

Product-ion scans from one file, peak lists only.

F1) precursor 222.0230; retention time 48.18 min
158.0611  2028
222.0230  10000
